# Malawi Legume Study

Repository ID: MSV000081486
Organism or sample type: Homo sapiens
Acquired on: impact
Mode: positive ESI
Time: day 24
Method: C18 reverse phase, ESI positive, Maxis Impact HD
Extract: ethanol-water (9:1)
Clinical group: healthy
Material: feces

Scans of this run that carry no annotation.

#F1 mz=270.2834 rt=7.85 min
| m/z | rel. int. |
|---|---|
| 139.0639 | 6 |
| 206.8854 | 8 |
| 211.1050 | 5 |
| 230.1402 | 11 |
| 253.1411 | 7 |
| 254.2021 | 4 |
| 270.2798 | 100 |

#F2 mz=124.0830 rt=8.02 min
| m/z | rel. int. |
|---|---|
| 83.0614 | 100 |
| 84.0448 | 93 |
| 84.0551 | 89 |

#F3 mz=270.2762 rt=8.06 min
| m/z | rel. int. |
|---|---|
| 83.0893 | 4 |
| 125.0943 | 6 |
| 139.9888 | 6 |
| 148.0846 | 4 |
| 211.0376 | 7 |
| 230.1386 | 11 |
| 248.0235 | 6 |
| 253.2611 | 5 |
| 270.2780 | 100 |

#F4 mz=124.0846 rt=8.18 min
| m/z | rel. int. |
|---|---|
| 83.0616 | 4 |
| 84.0579 | 1 |
| 116.9735 | 4 |
| 124.0874 | 100 |

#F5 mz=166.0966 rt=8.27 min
| m/z | rel. int. |
|---|---|
| 84.9636 | 10 |
| 120.0829 | 5 |
| 124.0877 | 100 |
| 125.0691 | 5 |
| 142.9613 | 4 |
| 149.0830 | 5 |
| 150.0553 | 6 |
| 150.0749 | 5 |
| 166.0983 | 91 |

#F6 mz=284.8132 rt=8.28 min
| m/z | rel. int. |
|---|---|
| 90.9766 | 72 |
| 96.9061 | 55 |
| 97.1134 | 100 |
| 98.0913 | 69 |
| 129.0899 | 100 |
| 174.9598 | 76 |
| 191.1805 | 72 |
| 222.8632 | 69 |
| 240.8761 | 83 |
| 241.0643 | 55 |
| 261.7876 | 72 |
| 265.2562 | 69 |

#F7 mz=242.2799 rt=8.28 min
| m/z | rel. int. |
|---|---|
| 184.8890 | 9 |
| 214.0710 | 9 |
| 242.2839 | 100 |

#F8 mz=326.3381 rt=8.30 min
| m/z | rel. int. |
|---|---|
| 90.9765 | 15 |
| 95.0813 | 9 |
| 127.1115 | 9 |
| 146.0683 | 9 |
| 158.9659 | 7 |
| 186.2280 | 11 |
| 210.0611 | 8 |
| 216.0393 | 7 |
| 238.8787 | 8 |
| 281.8678 | 5 |
| 282.9000 | 7 |
| 283.1495 | 5 |
| 284.2954 | 22 |
| 284.9080 | 11 |
| 286.3073 | 6 |
| 291.1843 | 11 |
| 324.3261 | 6 |
| 326.3381 | 100 |

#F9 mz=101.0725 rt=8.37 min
| m/z | rel. int. |
|---|---|
| 98.0089 | 8 |
| 101.0717 | 100 |

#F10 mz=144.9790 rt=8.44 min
| m/z | rel. int. |
|---|---|
| 102.0736 | 6 |
| 104.0425 | 5 |
| 121.9657 | 100 |
| 123.9624 | 11 |
| 131.9642 | 8 |
| 140.9747 | 4 |

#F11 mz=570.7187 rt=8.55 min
| m/z | rel. int. |
|---|---|
| 80.9451 | 9 |
| 81.0292 | 11 |
| 101.0972 | 12 |
| 117.0908 | 29 |
| 135.0061 | 10 |
| 137.0569 | 9 |
| 184.8882 | 11 |
| 190.8982 | 10 |
| 195.9716 | 9 |
| 200.9468 | 10 |
| 266.2258 | 14 |
| 284.8154 | 12 |
| 295.1498 | 11 |
| 324.8051 | 11 |
| 342.7747 | 14 |
| 353.8380 | 10 |
| 359.8456 | 9 |
| 371.0420 | 9 |
| 404.8136 | 9 |
| 420.7891 | 9 |
| 488.7071 | 9 |
| 551.0500 | 16 |
| 552.0256 | 10 |
| 567.3099 | 12 |
| 568.5964 | 12 |
| 568.8976 | 9 |
| 569.0366 | 11 |
| 570.7209 | 100 |

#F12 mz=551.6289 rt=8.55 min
| m/z | rel. int. |
|---|---|
| 155.1060 | 3 |
| 184.8813 | 6 |
| 186.1292 | 7 |
| 187.0512 | 3 |
| 209.8883 | 3 |
| 214.9870 | 4 |
| 216.9200 | 6 |
| 218.9371 | 3 |
| 237.1045 | 4 |
| 239.2570 | 4 |
| 257.2247 | 3 |
| 269.1332 | 4 |
| 271.1294 | 4 |
| 283.2766 | 3 |
| 296.2485 | 3 |
| 298.3467 | 22 |
| 305.0840 | 4 |
| 309.3193 | 5 |
| 386.0847 | 6 |
| 446.7101 | 3 |
| 450.9172 | 4 |
| 462.1481 | 4 |
| 535.5440 | 6 |
| 546.1226 | 5 |
| 547.0004 | 3 |
| 548.3425 | 3 |
| 549.1049 | 3 |
| 551.6332 | 100 |

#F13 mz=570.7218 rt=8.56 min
| m/z | rel. int. |
|---|---|
| 81.0309 | 7 |
| 118.0970 | 6 |
| 169.0333 | 8 |
| 175.1348 | 9 |
| 184.8873 | 12 |
| 186.1248 | 9 |
| 214.0942 | 7 |
| 234.1760 | 9 |
| 276.9484 | 9 |
| 282.2772 | 7 |
| 284.8150 | 10 |
| 291.2217 | 8 |
| 300.8286 | 7 |
| 330.9994 | 8 |
| 338.1030 | 7 |
| 344.7817 | 7 |
| 352.7890 | 7 |
| 371.7881 | 7 |
| 383.7374 | 8 |
| 401.3275 | 9 |
| 425.7386 | 8 |
| 524.9878 | 8 |
| 536.4868 | 8 |
| 546.4126 | 7 |
| 567.5425 | 7 |
| 568.4532 | 7 |
| 569.1533 | 9 |
| 570.7179 | 100 |

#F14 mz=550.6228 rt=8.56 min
| m/z | rel. int. |
|---|---|
| 181.8760 | 2 |
| 184.8880 | 4 |
| 191.0185 | 2 |
| 200.8657 | 2 |
| 203.0998 | 2 |
| 216.9187 | 2 |
| 266.0933 | 2 |
| 270.1971 | 2 |
| 282.2737 | 2 |
| 283.1038 | 2 |
| 298.3461 | 13 |
| 299.3543 | 3 |
| 313.3185 | 2 |
| 314.9369 | 2 |
| 320.9273 | 2 |
| 389.2609 | 3 |
| 402.7154 | 2 |
| 404.7597 | 2 |
| 436.7699 | 2 |
| 446.6775 | 2 |
| 470.0252 | 2 |
| 484.6909 | 2 |
| 491.4414 | 2 |
| 504.6674 | 2 |
| 519.5248 | 2 |
| 547.3585 | 3 |
| 547.4847 | 5 |
| 550.6310 | 100 |

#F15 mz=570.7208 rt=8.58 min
| m/z | rel. int. |
|---|---|
| 96.9223 | 4 |
| 101.0952 | 4 |
| 158.0970 | 3 |
| 161.1030 | 4 |
| 184.8866 | 3 |
| 184.9791 | 5 |
| 201.1692 | 3 |
| 202.8945 | 4 |
| 203.1224 | 3 |
| 215.1468 | 4 |
| 232.0724 | 3 |
| 247.8277 | 3 |
| 253.1700 | 3 |
| 266.9732 | 4 |
| 267.1767 | 3 |
| 284.8118 | 3 |
| 285.8100 | 3 |
| 313.2009 | 4 |
| 337.8875 | 4 |
| 342.6863 | 4 |
| 368.2562 | 3 |
| 402.7705 | 3 |
| 448.6625 | 3 |
| 525.3484 | 3 |
| 532.3572 | 3 |
| 570.7187 | 100 |

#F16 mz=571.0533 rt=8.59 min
| m/z | rel. int. |
|---|---|
| 135.0936 | 4 |
| 175.1316 | 4 |
| 186.1217 | 6 |
| 233.1729 | 3 |
| 243.1258 | 3 |
| 244.1652 | 11 |
| 247.8306 | 3 |
| 268.1158 | 3 |
| 282.2793 | 3 |
| 284.2656 | 3 |
| 285.8248 | 3 |
| 340.7888 | 3 |
| 403.1717 | 3 |
| 404.9850 | 3 |
| 424.7224 | 3 |
| 429.7842 | 3 |
| 438.7850 | 3 |
| 482.7607 | 5 |
| 504.6654 | 3 |
| 540.3619 | 5 |
| 543.5773 | 3 |
| 563.3759 | 3 |
| 568.3943 | 4 |
| 569.4020 | 7 |
| 569.4496 | 3 |
| 571.0556 | 100 |

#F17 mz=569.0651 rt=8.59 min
| m/z | rel. int. |
|---|---|
| 77.0596 | 51 |
| 117.0931 | 96 |
| 118.0805 | 59 |
| 131.0169 | 45 |
| 157.1026 | 45 |
| 175.1299 | 51 |
| 186.1271 | 57 |
| 190.9091 | 55 |
| 215.1364 | 71 |
| 226.9670 | 63 |
| 233.0805 | 51 |
| 234.0236 | 45 |
| 242.1349 | 53 |
| 248.1625 | 57 |
| 251.1841 | 57 |
| 267.8445 | 71 |
| 282.2804 | 88 |
| 284.8122 | 75 |
| 301.2658 | 63 |
| 310.3063 | 63 |
| 351.2277 | 100 |
| 366.6735 | 45 |
| 377.8221 | 45 |
| 426.8315 | 45 |
| 430.2808 | 57 |
| 516.0893 | 49 |
| 546.3772 | 96 |
| 565.5949 | 65 |

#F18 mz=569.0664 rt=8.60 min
| m/z | rel. int. |
|---|---|
| 80.9469 | 100 |
| 81.0314 | 72 |
| 117.0898 | 72 |
| 186.1236 | 78 |
| 190.9043 | 55 |
| 203.0490 | 78 |
| 206.8801 | 72 |
| 215.1491 | 100 |
| 227.8015 | 57 |
| 233.1780 | 65 |
| 247.8301 | 48 |
| 267.1801 | 58 |
| 273.1829 | 47 |
| 273.6971 | 72 |
| 282.2695 | 60 |
| 284.8127 | 52 |
| 291.2150 | 80 |
| 295.8817 | 50 |
| 310.3253 | 52 |
| 331.2233 | 53 |
| 352.8008 | 85 |
| 379.0655 | 50 |
| 403.1407 | 53 |
| 504.6613 | 55 |
| 567.1788 | 47 |

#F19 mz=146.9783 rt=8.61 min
| m/z | rel. int. |
|---|---|
| 104.0473 | 7 |
| 105.9526 | 7 |
| 121.9617 | 5 |
| 123.9639 | 100 |
| 124.9717 | 6 |
| 133.9601 | 15 |
| 146.9778 | 29 |

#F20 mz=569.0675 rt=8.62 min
| m/z | rel. int. |
|---|---|
| 81.0309 | 60 |
| 117.0910 | 100 |
| 184.8800 | 30 |
| 186.1244 | 60 |
| 234.1965 | 36 |
| 241.1866 | 35 |
| 244.1681 | 31 |
| 284.3083 | 56 |
| 287.1961 | 31 |
| 291.2397 | 36 |
| 310.3100 | 39 |
| 311.3154 | 46 |
| 361.9200 | 32 |
| 503.3374 | 32 |
| 507.6787 | 30 |
| 542.3087 | 37 |
| 551.0188 | 30 |
| 559.4600 | 34 |
| 560.9247 | 31 |
| 565.5595 | 31 |
| 566.3268 | 32 |
| 566.5784 | 30 |
| 566.6135 | 39 |
| 567.3589 | 31 |

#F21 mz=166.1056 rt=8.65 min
| m/z | rel. int. |
|---|---|
| 80.9495 | 5 |
| 82.0660 | 4 |
| 84.0441 | 5 |
| 122.0980 | 4 |
| 124.0867 | 100 |
| 125.0754 | 6 |
| 125.0843 | 10 |
| 126.0927 | 5 |

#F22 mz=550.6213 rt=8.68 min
| m/z | rel. int. |
|---|---|
| 99.0782 | 3 |
| 101.0886 | 2 |
| 117.0920 | 4 |
| 143.0833 | 2 |
| 146.1103 | 2 |
| 177.1040 | 2 |
| 184.8877 | 4 |
| 233.1644 | 2 |
| 246.9304 | 2 |
| 251.9527 | 2 |
| 254.0530 | 3 |
| 273.1849 | 2 |
| 282.2744 | 2 |
| 283.2800 | 2 |
| 296.3428 | 2 |
| 298.3139 | 3 |
| 298.3434 | 4 |
| 299.3544 | 4 |
| 306.8674 | 2 |
| 313.2867 | 2 |
| 342.7718 | 3 |
| 363.1958 | 2 |
| 384.7389 | 4 |
| 384.7702 | 2 |
| 470.9681 | 2 |
| 547.3576 | 3 |
| 547.4974 | 2 |
| 550.6277 | 100 |

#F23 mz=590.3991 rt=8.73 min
| m/z | rel. int. |
|---|---|
| 87.0479 | 5 |
| 136.0787 | 7 |
| 184.8892 | 5 |
| 204.1574 | 5 |
| 226.9387 | 6 |
| 274.1707 | 5 |
| 282.2726 | 7 |
| 284.8201 | 7 |
| 289.2397 | 5 |
| 303.1670 | 5 |
| 310.3127 | 14 |
| 330.8466 | 7 |
| 340.2404 | 8 |
| 348.7950 | 6 |
| 384.7291 | 5 |
| 429.2979 | 5 |
| 440.7081 | 5 |
| 474.9665 | 7 |
| 496.8083 | 6 |
| 527.0168 | 8 |
| 546.4218 | 6 |
| 548.8429 | 6 |
| 576.8389 | 8 |
| 587.4851 | 7 |
| 587.5480 | 100 |
| 588.5002 | 12 |
| 588.5508 | 55 |
| 590.4013 | 94 |

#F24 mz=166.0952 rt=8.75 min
| m/z | rel. int. |
|---|---|
| 80.9439 | 5 |
| 84.0452 | 10 |
| 124.0866 | 100 |
| 125.0830 | 15 |
| 166.0961 | 99 |

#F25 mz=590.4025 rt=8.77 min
| m/z | rel. int. |
|---|---|
| 81.0328 | 5 |
| 117.0910 | 12 |
| 186.1271 | 5 |
| 215.1389 | 5 |
| 587.4650 | 3 |
| 587.5472 | 75 |
| 588.5536 | 38 |
| 588.8793 | 3 |
| 590.4027 | 100 |

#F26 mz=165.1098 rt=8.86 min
| m/z | rel. int. |
|---|---|
| 83.0622 | 9 |
| 107.9673 | 6 |
| 109.0743 | 6 |
| 124.0636 | 8 |
| 124.0878 | 100 |
| 148.0897 | 18 |

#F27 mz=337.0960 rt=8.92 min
| m/z | rel. int. |
|---|---|
| 107.9677 | 28 |
| 135.1155 | 57 |
| 147.1673 | 34 |
| 152.0069 | 100 |
| 153.0051 | 40 |
| 169.1254 | 33 |
| 182.0606 | 45 |
| 191.0122 | 36 |
| 250.8840 | 33 |
| 252.8657 | 43 |
| 256.2736 | 28 |
| 272.2855 | 72 |
| 274.1492 | 34 |
| 335.2142 | 31 |

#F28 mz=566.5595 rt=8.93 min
| m/z | rel. int. |
|---|---|
| 281.2957 | 19 |
| 282.2781 | 99 |
| 283.2833 | 27 |
| 284.2893 | 5 |
| 299.3052 | 21 |
| 300.3075 | 4 |
| 309.3256 | 11 |
| 310.3102 | 100 |
| 311.3134 | 22 |
| 327.3387 | 20 |
| 328.3328 | 6 |

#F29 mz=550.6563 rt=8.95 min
| m/z | rel. int. |
|---|---|
| 80.9486 | 14 |
| 83.0859 | 15 |
| 184.8912 | 32 |
| 201.9604 | 13 |
| 203.1576 | 21 |
| 211.0432 | 16 |
| 226.9495 | 35 |
| 236.1345 | 23 |
| 239.0851 | 14 |
| 277.1137 | 14 |
| 296.3305 | 25 |
| 298.2903 | 12 |
| 298.3464 | 100 |
| 340.7766 | 13 |
| 342.7736 | 19 |
| 344.7709 | 16 |
| 385.0247 | 12 |
| 385.7245 | 13 |
| 386.1445 | 12 |
| 400.7381 | 18 |
| 423.7661 | 16 |
| 476.8043 | 20 |
| 513.1941 | 13 |
| 519.9724 | 17 |
| 530.3514 | 19 |
| 531.3334 | 18 |
| 548.4809 | 16 |
| 548.8182 | 14 |

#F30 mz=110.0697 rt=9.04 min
| m/z | rel. int. |
|---|---|
| 87.0075 | 17 |
| 96.0072 | 11 |
| 97.0114 | 100 |
| 106.0134 | 29 |
| 110.0706 | 81 |

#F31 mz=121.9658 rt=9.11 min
| m/z | rel. int. |
|---|---|
| 83.0622 | 36 |
| 93.9549 | 33 |
| 121.9669 | 100 |

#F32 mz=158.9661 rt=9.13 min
| m/z | rel. int. |
|---|---|
| 90.9781 | 100 |
| 101.0790 | 8 |
| 116.1061 | 7 |
| 135.9681 | 6 |
| 158.9657 | 5 |

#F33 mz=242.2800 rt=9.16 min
| m/z | rel. int. |
|---|---|
| 85.1054 | 6 |
| 107.9667 | 11 |
| 145.0795 | 6 |
| 154.9763 | 4 |
| 162.0676 | 5 |
| 179.9786 | 4 |
| 184.8867 | 8 |
| 201.1153 | 5 |
| 226.8962 | 5 |
| 242.2837 | 100 |

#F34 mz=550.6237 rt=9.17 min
| m/z | rel. int. |
|---|---|
| 80.9490 | 1 |
| 126.0263 | 2 |
| 132.9853 | 1 |
| 150.9190 | 1 |
| 158.9585 | 1 |
| 161.1375 | 1 |
| 169.1058 | 1 |
| 184.8881 | 1 |
| 200.1263 | 1 |
| 216.9231 | 3 |
| 218.9191 | 1 |
| 232.9954 | 1 |
| 236.9928 | 1 |
| 298.3455 | 11 |
| 299.7998 | 2 |
| 311.1505 | 2 |
| 321.1678 | 1 |
| 347.7300 | 1 |
| 348.9267 | 2 |
| 355.3001 | 1 |
| 514.9025 | 1 |
| 515.3442 | 1 |
| 521.8691 | 1 |
| 530.3452 | 1 |
| 533.0722 | 1 |
| 547.3813 | 2 |
| 548.1866 | 1 |
| 550.6276 | 100 |

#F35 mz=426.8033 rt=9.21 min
| m/z | rel. int. |
|---|---|
| 80.9471 | 7 |
| 87.0424 | 7 |
| 90.9771 | 100 |
| 121.1008 | 8 |
| 139.1457 | 9 |
| 165.0886 | 11 |
| 170.8661 | 9 |
| 175.1527 | 8 |
| 180.9230 | 7 |
| 185.8891 | 7 |
| 190.9040 | 10 |
| 196.0889 | 10 |
| 218.0924 | 8 |
| 226.9518 | 12 |
| 237.1081 | 8 |
| 252.8741 | 7 |
| 258.8731 | 9 |
| 281.0359 | 10 |
| 284.8074 | 10 |
| 285.8196 | 7 |
| 288.1175 | 7 |
| 318.3191 | 11 |
| 344.2248 | 7 |
| 407.2729 | 9 |
| 408.3875 | 9 |
| 425.0116 | 7 |
| 425.2298 | 13 |
| 425.2767 | 8 |

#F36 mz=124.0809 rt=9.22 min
| m/z | rel. int. |
|---|---|
| 83.0610 | 100 |
| 107.0606 | 32 |
| 108.0719 | 19 |

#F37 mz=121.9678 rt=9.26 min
| m/z | rel. int. |
|---|---|
| 106.0662 | 12 |
| 121.9662 | 100 |

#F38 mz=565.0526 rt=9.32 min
| m/z | rel. int. |
|---|---|
| 80.9481 | 12 |
| 90.9771 | 27 |
| 107.1004 | 11 |
| 109.1017 | 9 |
| 115.0751 | 9 |
| 158.9646 | 50 |
| 170.0291 | 9 |
| 226.9512 | 100 |
| 264.2675 | 31 |
| 265.2664 | 14 |
| 274.8786 | 16 |
| 281.2943 | 16 |
| 282.2824 | 69 |
| 283.2863 | 11 |
| 299.3018 | 11 |
| 310.3102 | 58 |
| 327.3353 | 11 |
| 337.1362 | 11 |
| 337.2362 | 9 |
| 430.9116 | 26 |
| 473.7461 | 11 |
| 522.1203 | 11 |
| 544.5016 | 58 |
| 545.5107 | 16 |
| 562.4695 | 12 |
| 563.3068 | 13 |
| 563.3699 | 27 |
| 565.0497 | 72 |

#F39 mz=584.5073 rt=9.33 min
| m/z | rel. int. |
|---|---|
| 80.9484 | 92 |
| 87.0554 | 29 |
| 133.9680 | 30 |
| 158.9684 | 73 |
| 177.0923 | 27 |
| 190.9058 | 34 |
| 213.9801 | 47 |
| 216.9235 | 37 |
| 226.9528 | 44 |
| 230.0168 | 28 |
| 249.9877 | 42 |
| 280.2586 | 37 |
| 283.2620 | 38 |
| 299.2522 | 31 |
| 317.2148 | 35 |
| 317.8921 | 30 |
| 393.8056 | 31 |
| 412.9888 | 29 |
| 413.1157 | 38 |
| 417.8801 | 35 |
| 447.1598 | 28 |
| 451.3758 | 30 |
| 542.1833 | 44 |
| 564.4512 | 30 |
| 581.3188 | 65 |
| 582.3771 | 100 |
| 582.8673 | 100 |
| 584.5026 | 93 |

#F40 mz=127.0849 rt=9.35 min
| m/z | rel. int. |
|---|---|
| 84.0793 | 35 |
| 85.0749 | 52 |
| 116.9740 | 62 |
| 127.0875 | 100 |

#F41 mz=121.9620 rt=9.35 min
| m/z | rel. int. |
|---|---|
| 81.0473 | 88 |
| 83.0591 | 100 |

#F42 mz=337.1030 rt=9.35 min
| m/z | rel. int. |
|---|---|
| 107.9697 | 2 |
| 112.0776 | 2 |
| 132.9798 | 2 |
| 135.0031 | 2 |
| 168.0363 | 2 |
| 168.1405 | 2 |
| 169.0307 | 10 |
| 267.0378 | 2 |
| 278.1016 | 3 |
| 297.3327 | 2 |
| 320.1406 | 1 |
| 335.2017 | 2 |
| 337.1060 | 100 |

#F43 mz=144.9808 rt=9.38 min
| m/z | rel. int. |
|---|---|
| 121.9665 | 100 |
| 131.9601 | 10 |
| 144.9819 | 28 |

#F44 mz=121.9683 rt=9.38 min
| m/z | rel. int. |
|---|---|
| 79.0562 | 14 |
| 83.0617 | 12 |
| 121.9662 | 100 |

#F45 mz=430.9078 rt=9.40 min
| m/z | rel. int. |
|---|---|
| 87.9783 | 8 |
| 90.9787 | 26 |
| 143.0900 | 7 |
| 158.9642 | 24 |
| 169.0055 | 10 |
| 169.0277 | 6 |
| 170.0297 | 8 |
| 176.0052 | 7 |
| 184.8845 | 7 |
| 203.0602 | 12 |
| 226.8927 | 9 |
| 226.9505 | 100 |
| 227.9546 | 6 |
| 231.0657 | 12 |
| 263.9651 | 8 |
| 284.8120 | 8 |
| 291.1526 | 12 |
| 296.1169 | 7 |
| 371.1653 | 9 |
| 388.8038 | 13 |
| 407.0282 | 9 |
| 428.3062 | 10 |
| 429.2860 | 17 |
| 429.3085 | 20 |
| 429.3807 | 7 |

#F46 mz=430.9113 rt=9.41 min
| m/z | rel. int. |
|---|---|
| 143.0422 | 6 |
| 158.9657 | 15 |
| 178.1327 | 7 |
| 184.8842 | 8 |
| 226.9514 | 100 |
| 237.0518 | 4 |
| 242.8441 | 7 |
| 250.8817 | 5 |
| 267.1216 | 5 |
| 295.8825 | 4 |
| 302.1540 | 6 |
| 342.7849 | 7 |
| 392.3855 | 4 |
| 413.1856 | 4 |
| 428.2936 | 7 |
| 429.2783 | 21 |
| 429.3726 | 6 |

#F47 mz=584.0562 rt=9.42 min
| m/z | rel. int. |
|---|---|
| 80.9488 | 19 |
| 107.9673 | 27 |
| 140.0658 | 17 |
| 175.9529 | 16 |
| 180.1279 | 13 |
| 190.0210 | 14 |
| 200.9573 | 18 |
| 226.9549 | 21 |
| 227.0630 | 14 |
| 265.2538 | 22 |
| 279.1572 | 13 |
| 282.2773 | 13 |
| 283.2645 | 30 |
| 296.1223 | 14 |
| 318.3079 | 14 |
| 320.8615 | 15 |
| 322.7349 | 14 |
| 399.9302 | 14 |
| 416.8979 | 17 |
| 433.7674 | 17 |
| 447.9212 | 17 |
| 501.3421 | 14 |
| 535.9003 | 15 |
| 550.4955 | 17 |
| 562.7955 | 19 |
| 582.3610 | 75 |
| 582.5524 | 27 |
| 584.0529 | 100 |

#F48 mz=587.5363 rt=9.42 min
| m/z | rel. int. |
|---|---|
| 113.0600 | 39 |
| 157.1019 | 44 |
| 174.0144 | 41 |
| 184.8966 | 41 |
| 190.9023 | 85 |
| 213.0104 | 68 |
| 216.9239 | 56 |
| 226.0926 | 39 |
| 226.9503 | 50 |
| 232.0655 | 44 |
| 243.0284 | 48 |
| 268.0688 | 42 |
| 276.0430 | 55 |
| 283.0154 | 42 |
| 285.8209 | 79 |
| 352.7921 | 56 |
| 352.9008 | 80 |
| 353.9522 | 44 |
| 382.8340 | 42 |
| 386.9617 | 55 |
| 487.3236 | 45 |
| 528.0085 | 41 |
| 584.0635 | 64 |
| 584.3981 | 100 |
| 584.4692 | 50 |
| 584.5736 | 48 |
| 584.7212 | 77 |
| 585.0606 | 62 |

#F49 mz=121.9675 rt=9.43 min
| m/z | rel. int. |
|---|---|
| 80.0497 | 13 |
| 83.0631 | 15 |
| 116.9669 | 8 |
| 121.9655 | 100 |

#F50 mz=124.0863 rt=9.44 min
| m/z | rel. int. |
|---|---|
| 83.0623 | 1 |
| 124.0872 | 100 |

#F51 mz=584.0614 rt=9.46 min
| m/z | rel. int. |
|---|---|
| 90.9773 | 10 |
| 150.0680 | 6 |
| 175.0669 | 6 |
| 184.8901 | 9 |
| 187.8992 | 7 |
| 188.1175 | 6 |
| 195.9720 | 7 |
| 200.9623 | 7 |
| 216.9200 | 19 |
| 217.9408 | 10 |
| 226.9500 | 6 |
| 247.1007 | 9 |
| 250.8566 | 7 |
| 264.2646 | 6 |
| 265.0530 | 9 |
| 288.0495 | 6 |
| 294.1811 | 6 |
| 321.9800 | 6 |
| 328.2354 | 6 |
| 347.1379 | 6 |
| 389.9066 | 7 |
| 518.9966 | 8 |
| 521.2857 | 6 |
| 529.0995 | 8 |
| 580.6733 | 7 |
| 581.2107 | 9 |
| 582.3666 | 10 |
| 584.0593 | 100 |
